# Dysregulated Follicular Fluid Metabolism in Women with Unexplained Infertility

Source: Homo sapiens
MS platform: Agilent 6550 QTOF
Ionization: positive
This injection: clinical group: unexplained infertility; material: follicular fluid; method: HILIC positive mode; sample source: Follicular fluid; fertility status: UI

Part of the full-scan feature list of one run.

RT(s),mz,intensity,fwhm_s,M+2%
441,554.328,4.7e3,26,-
441,497.307,4.3e3,32,-
441,580.342,4.0e3,28,-
441,568.343,3.7e3,26,-
441,493.277,3.6e3,28,-
441,625.366,3.5e3,26,-
441,594.324,3.4e3,26,-
441,426.268,3.2e3,26,-
441,639.380,3.2e3,26,-
441,596.340,3.2e3,28,-
441,465.282,2.9e3,18,-
441,653.365,2.7e3,36,-
441,651.379,2.7e3,36,-
441,637.366,2.6e3,36,-
441,696.405,2.6e3,22,-
441,228.180,2.4e3,22,-
441,578.328,2.3e3,39,-
441,142.086,2.3e3,22,-
441,510.308,2.3e3,22,-
441,623.378,2.3e3,18,-
441,564.312,2.1e3,22,-
441,708.401,2.1e3,18,-
441,562.336,2.0e3,26,-
441,550.328,2.0e3,15,-
441,610.359,1.9e3,19,-
441,567.328,1.8e3,22,-
441,710.416,1.8e3,15,-
441,649.366,1.7e3,19,-
441,679.378,1.6e3,26,-
444,338.171,9.0e3,52,-
444,609.366,2.4e3,22,-
444,410.242,2.1e3,45,-
444,536.309,1.7e3,22,-
451,370.173,7.9e3,16,-
451,518.233,6.9e3,20,-
451,231.143,4.4e3,14,-
454,217.127,8.7e3,27,-
454,247.090,7.6e3,13,-
454,243.105,7.4e3,16,-
454,504.209,5.3e3,13,-
454,166.052,4.6e3,23,-
457,152.036,9.2e3,16,-
457,192.054,6.8e3,13,-
457,857.235,4.5e3,13,-
457,305.092,2.1e3,20,-
457,783.241,1.9e3,13,-
457,926.383,1.8e3,13,-
461,847.372,8.7e3,23,-
461,415.207,7.4e3,23,-
461,273.141,4.8e3,17,-
461,441.238,4.7e3,10,-
461,427.229,3.5e3,20,-
461,626.187,2.0e3,14,-
464,388.090,7.4e3,17,-
464,409.207,6.1e3,48,-
464,113.070,5.6e3,17,-
464,198.082,4.7e3,13,-
464,291.151,4.5e3,14,-
464,299.040,4.2e3,23,-
464,178.056,3.9e3,37,-
464,416.201,3.0e3,17,-
464,203.111,2.2e3,13,-
464,312.195,2.0e3,69,-
464,487.171,1.7e3,16,-
467,344.131,1.0e4,20,-
467,403.025,8.5e3,27,-
467,114.000,6.0e3,20,-
467,522.982,5.9e3,27,-
467,381.032,3.7e3,23,-
467,642.940,3.1e3,14,-
467,173.090,2.8e3,20,-
467,500.996,2.7e3,23,-
467,115.086,2.4e3,64,-
467,495.263,2.2e3,142,-
467,510.256,2.0e3,142,-
467,467.267,1.7e3,13,-
467,205.152,1.6e3,14,-
467,290.128,1.4e3,13,-
467,465.243,1.3e3,31,-
467,481.247,1.3e3,31,-
467,169.143,1.2e3,14,-
471,303.164,8.3e3,14,-
471,253.112,5.9e3,24,-
471,112.085,3.7e3,23,-
471,200.039,3.2e3,28,-
471,129.064,2.9e3,80,-
471,321.087,2.5e3,13,-
471,356.170,2.2e3,24,-
471,217.996,1.9e3,17,-
471,143.152,1.6e3,24,-
471,243.284,1.4e3,95,-
474,266.120,1.0e4,13,-
474,248.110,8.1e3,17,-
474,319.148,3.8e3,17,-
474,201.169,3.6e3,13,-
474,247.137,3.0e3,17,-
474,349.157,2.3e3,35,-
474,268.117,1.6e3,24,-
474,146.090,1.3e3,54,-
477,321.210,7.6e3,13,-
477,210.132,2.7e3,139,-
477,191.038,1.7e3,42,-
477,296.131,1.6e3,20,-
477,482.400,1.4e3,104,-
477,161.162,1.1e3,20,-
481,192.064,9.7e3,24,-
481,226.069,9.0e3,17,-
481,134.069,7.4e3,137,-
481,125.070,6.8e3,131,-
481,228.085,6.8e3,20,-
481,209.090,6.2e3,21,-
481,210.075,6.1e3,17,-
481,123.053,5.8e3,144,-
481,194.080,5.8e3,20,-
481,162.053,5.3e3,21,-
481,245.111,4.9e3,24,-
481,353.089,4.8e3,13,-
481,164.069,4.8e3,20,-
481,106.064,4.7e3,20,-
481,220.058,4.5e3,17,-
481,180.065,4.4e3,17,-
481,249.104,4.3e3,77,-
481,118.064,4.1e3,35,-
481,146.059,3.7e3,28,-
481,193.095,3.0e3,20,-
481,136.074,3.0e3,65,-
481,473.047,2.7e3,13,-
481,179.081,2.5e3,31,-
481,380.215,2.3e3,54,-
481,223.073,2.3e3,35,-
481,211.105,2.0e3,28,-
481,376.185,1.7e3,144,-
481,127.037,1.5e3,17,-
481,122.059,1.5e3,24,-
481,312.162,1.4e3,156,-
481,480.277,1.1e3,39,-
484,202.069,6.9e3,25,-
484,140.068,2.2e3,77,-
484,142.048,2.2e3,20,-
484,337.210,1.7e3,14,-
484,117.056,1.6e3,21,-
484,174.054,1.5e3,17,-
484,453.239,1.4e3,126,-
488,260.147,6.1e3,45,-
488,346.219,4.7e3,18,-
488,404.843,4.1e3,180,-
488,144.064,3.8e3,28,-
488,218.123,3.8e3,14,-
488,186.073,3.1e3,29,-
488,527.153,3.1e3,14,-
488,162.073,2.5e3,28,-
488,277.117,2.3e3,24,-
488,464.186,2.1e3,31,-
488,438.239,1.5e3,130,-
488,312.107,9.9e2,33,-
491,351.174,6.7e3,33,-
491,150.110,2.7e3,164,-
491,324.158,2.6e3,156,-
491,269.114,1.9e3,39,-
491,508.275,1.8e3,139,-
491,100.111,1.4e3,66,-
491,559.511,1.3e3,54,-
494,196.059,4.7e3,50,-
494,331.144,4.7e3,66,-
494,112.075,4.4e3,62,-
494,248.147,3.9e3,18,-
494,307.220,2.9e3,15,-
494,152.071,2.3e3,61,-
494,339.192,2.0e3,18,-
494,313.141,1.2e3,45,-
494,377.183,1.1e3,28,-
498,295.111,8.6e3,22,-
498,268.102,7.6e3,25,-
498,367.203,6.1e3,22,-
498,232.079,5.2e3,25,-
498,211.070,5.0e3,22,-
498,286.130,4.8e3,147,-
498,293.148,4.0e3,107,-
498,302.133,2.3e3,15,-
498,455.116,1.3e3,30,-
498,142.999,1.1e3,37,-
502,277.103,6.1e3,35,-
502,344.204,4.2e3,27,-
502,256.120,2.8e3,22,-
502,335.178,2.7e3,187,-
502,426.215,2.3e3,94,-
502,524.798,1.9e3,168,-
502,327.173,1.7e3,30,-
502,282.150,1.6e3,35,-
502,185.064,1.6e3,66,-
502,218.218,1.4e3,62,-
502,231.142,1.4e3,38,-
502,211.150,1.3e3,54,-
505,112.084,4.1e3,15,-
505,277.137,3.5e3,22,-
505,174.085,3.4e3,123,-
505,478.229,2.3e3,129,-
505,284.885,2.1e3,191,-
505,381.213,1.4e3,25,-
505,115.122,1.0e3,43,-
509,228.096,7.2e3,11,-
509,168.111,5.4e3,42,-
509,231.084,4.3e3,45,-
509,441.142,4.1e3,23,-
509,257.158,3.5e3,19,-
509,216.122,2.8e3,98,-
509,335.169,2.3e3,49,-
509,314.132,2.3e3,45,-
509,319.161,2.1e3,44,-
509,328.135,1.4e3,45,-
509,278.877,1.2e3,60,-
509,512.411,1.1e3,29,-
509,375.914,1.0e3,30,-
514,353.932,6.1e3,74,-
514,127.049,5.0e3,24,-
514,252.131,4.5e3,46,-
514,356.166,1.9e3,137,-
514,348.191,1.6e3,160,-
514,139.085,1.5e3,20,-
514,197.136,1.3e3,47,-
514,370.186,1.2e3,59,-
514,294.098,1.0e3,30,-
517,355.931,3.0e3,64,-
517,254.140,2.2e3,164,-
517,219.082,1.7e3,27,-
517,210.083,1.6e3,49,-
517,363.172,1.4e3,122,-
517,180.902,1.4e3,63,-
517,614.478,1.2e3,101,-
517,301.135,1.2e3,45,-
517,862.686,1.1e3,37,-
521,360.869,3.3e3,224,-
521,256.118,3.3e3,61,-
521,367.145,2.7e3,116,-
521,202.225,2.1e3,127,-
521,187.070,2.1e3,79,-
521,349.134,1.8e3,45,-
521,347.123,1.8e3,62,-
521,237.034,1.7e3,59,-
521,150.057,1.7e3,147,-
521,247.138,1.5e3,34,-
521,423.167,1.5e3,105,-
521,374.946,1.4e3,42,-
521,353.128,1.3e3,16,-
521,840.704,1.2e3,39,-
525,480.828,5.3e3,205,-
525,344.163,2.7e3,160,-
525,127.071,2.3e3,149,-
525,424.818,1.9e3,248,-
525,395.194,1.8e3,141,-
525,324.192,1.4e3,90,-
525,578.800,1.4e3,53,-
525,141.101,1.3e3,38,-
525,263.074,1.2e3,27,-
530,565.561,3.6e3,127,-
530,526.426,1.6e3,172,-
530,465.235,1.4e3,45,-
530,860.661,1.2e3,67,-
533,242.098,5.7e3,35,-
533,537.530,5.6e3,124,-
533,267.107,4.8e3,18,-
533,272.967,2.3e3,114,-
533,381.214,1.6e3,70,-
533,413.262,1.5e3,112,-
533,570.452,1.3e3,74,-
537,184.070,5.0e3,18,-
537,159.111,4.1e3,127,-
537,339.182,2.2e3,25,-
537,242.125,2.0e3,98,-
537,110.035,1.8e3,141,-
537,482.818,1.2e3,53,-
537,121.076,1.2e3,73,-
541,204.041,8.8e3,19,-
541,422.100,8.1e3,19,-
541,152.079,5.9e3,29,-
541,265.001,5.9e3,86,-
541,270.142,5.2e3,15,-
541,138.101,4.4e3,15,-
541,360.156,3.2e3,151,-
541,112.084,3.1e3,26,-
541,340.108,2.2e3,19,-
541,136.083,2.0e3,15,-
541,268.156,1.6e3,153,-
544,306.974,5.1e3,18,-
544,114.054,4.6e3,30,-
544,369.183,3.6e3,147,-
544,406.144,3.2e3,77,-
544,136.059,2.5e3,164,-
544,422.210,2.5e3,186,-
544,327.166,2.3e3,78,-
544,192.111,1.8e3,15,-
544,267.133,1.8e3,23,-
544,165.056,1.4e3,191,-
544,417.211,1.3e3,111,-
548,284.992,8.6e3,22,-
548,425.203,8.2e3,154,-
548,262.070,7.9e3,130,-
548,380.182,7.9e3,150,-
548,263.011,7.7e3,14,-
548,250.080,4.2e3,90,-
548,154.049,3.8e3,140,-
548,419.192,3.2e3,186,-
548,471.214,3.2e3,25,-
548,151.981,2.8e3,14,-
548,404.948,2.5e3,18,-
548,496.242,2.5e3,131,-
548,290.119,2.3e3,117,-
548,538.182,2.1e3,18,-
548,398.207,1.9e3,131,-
548,404.143,1.9e3,127,-
548,325.141,1.8e3,120,-
548,566.565,1.7e3,98,-
548,551.280,1.5e3,19,-
548,341.135,1.5e3,90,-
548,365.217,1.5e3,57,-
548,465.238,1.3e3,93,-
548,436.224,1.2e3,64,-
552,333.106,6.8e3,147,-
552,266.104,5.6e3,117,-
552,120.080,4.2e3,152,-
552,437.202,3.2e3,181,-
552,451.220,2.8e3,132,-
552,296.125,2.3e3,131,-
552,219.084,2.0e3,100,-
552,222.112,2.0e3,18,-
552,290.069,2.0e3,77,-
552,309.095,1.9e3,87,-
552,152.051,1.8e3,81,-
552,282.150,1.5e3,63,-
552,431.191,1.4e3,82,-
552,133.073,1.2e3,49,-
552,533.272,1.2e3,38,-
552,415.142,1.1e3,35,-
555,640.364,5.2e3,15,-
555,254.104,4.0e3,110,-
555,223.974,3.5e3,90,-
555,277.110,3.0e3,63,-
555,618.378,2.3e3,18,-
555,304.128,2.2e3,78,-
555,220.061,2.0e3,73,-
555,200.091,2.0e3,197,-
555,229.097,1.9e3,113,-
555,455.115,1.7e3,79,-
555,357.165,1.7e3,129,-
555,440.248,1.6e3,61,-
555,303.134,1.5e3,114,-
555,194.082,1.5e3,88,-
555,173.090,1.4e3,29,-
555,410.208,1.4e3,41,-
555,211.149,1.3e3,79,-
555,361.156,1.1e3,73,-
555,309.026,1.1e3,31,-
559,237.058,8.4e3,200,-
559,201.100,6.1e3,139,-
559,313.035,4.0e3,97,-
559,188.069,3.6e3,136,-
559,663.448,2.8e3,96,-
559,269.115,1.8e3,63,-
559,816.633,1.3e3,184,-
559,149.077,1.3e3,91,-
559,814.625,1.2e3,50,-
563,158.077,5.9e3,45,-
563,168.074,5.7e3,34,-
563,236.092,2.8e3,176,-
563,277.152,1.7e3,24,-
563,135.078,1.5e3,68,-
563,251.033,1.4e3,144,-
563,257.092,1.3e3,21,-
566,502.818,6.5e3,188,-
566,742.732,2.8e3,160,-
566,268.109,1.9e3,45,-
566,616.364,1.9e3,21,-
566,151.086,1.7e3,115,-
566,307.128,1.6e3,141,-
566,339.156,1.6e3,40,-
566,440.220,1.5e3,70,-
571,340.178,5.4e3,16,-
571,142.085,4.8e3,47,-
571,622.776,4.6e3,180,-
571,200.126,3.5e3,47,-
571,131.161,1.4e3,62,-
571,522.788,1.3e3,104,-
571,210.083,1.2e3,60,-
571,840.705,1.1e3,81,-
575,175.088,8.1e3,175,-
575,346.140,7.4e3,86,-
575,170.059,5.3e3,47,-
575,244.894,3.8e3,200,-
575,456.963,2.4e3,219,-
575,330.188,2.3e3,24,-
575,361.101,2.2e3,113,-
575,576.921,2.1e3,184,-
575,488.390,1.8e3,92,-
575,441.293,1.8e3,130,-
575,114.064,1.4e3,60,-
575,261.056,1.3e3,49,-
575,420.814,1.1e3,85,-
579,600.791,4.1e3,181,-
579,338.338,3.8e3,107,-
579,402.836,3.3e3,258,-
